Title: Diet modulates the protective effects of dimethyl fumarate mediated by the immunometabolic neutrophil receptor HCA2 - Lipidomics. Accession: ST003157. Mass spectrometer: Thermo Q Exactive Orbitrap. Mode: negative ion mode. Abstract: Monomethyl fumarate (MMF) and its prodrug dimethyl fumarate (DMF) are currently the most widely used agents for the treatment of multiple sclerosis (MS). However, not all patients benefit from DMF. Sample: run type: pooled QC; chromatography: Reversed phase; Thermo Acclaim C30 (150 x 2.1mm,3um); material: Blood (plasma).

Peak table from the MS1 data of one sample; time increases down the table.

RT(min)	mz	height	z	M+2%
15.95	752.604	1.1e5	1	-
15.95	800.518	7.1e4	-	-
15.95	802.516	6.5e4	-	-
15.95	698.633	6.1e4	-	-
15.95	766.556	4.6e4	-	-
15.99	877.704	5.4e5	1	15
15.99	842.676	5.2e5	1	-
15.99	958.685	2.9e5	1	-
15.99	780.594	2.3e5	1	-
15.99	796.669	2.0e5	-	-
15.99	880.668	1.5e5	1	49
15.99	1199.632	1.3e5	-	-
15.99	784.669	1.2e5	-	-
15.99	945.690	1.2e5	-	-
15.99	1134.616	1.1e5	-	-
15.99	1175.587	1.1e5	-	-
15.99	1026.673	1.0e5	1	-
15.99	1270.589	7.9e4	-	-
15.99	907.686	7.7e4	-	-
15.99	1391.583	7.4e4	-	-
15.99	1013.679	6.7e4	1	-
15.99	817.678	6.7e4	-	-
15.99	1539.572	6.5e4	-	-
15.99	1094.664	6.1e4	-	-
15.99	642.562	6.0e4	-	-
15.99	1203.606	5.9e4	-	-
15.99	1177.585	5.8e4	-	-
15.99	1338.579	5.6e4	-	-
15.99	1312.565	5.6e4	-	-
15.99	1447.533	5.5e4	-	-
15.99	848.580	4.3e4	-	-
15.99	1380.553	4.3e4	-	-
15.99	1081.667	4.0e4	-	-
15.99	1315.570	3.9e4	-	-
16.04	652.590	3.3e5	1	-
16.04	991.609	3.0e5	1	20
16.04	1127.584	2.3e5	1	-
16.04	1646.353	2.0e5	1	57
16.04	903.638	2.0e5	1	35
16.04	1059.596	2.0e5	1	-
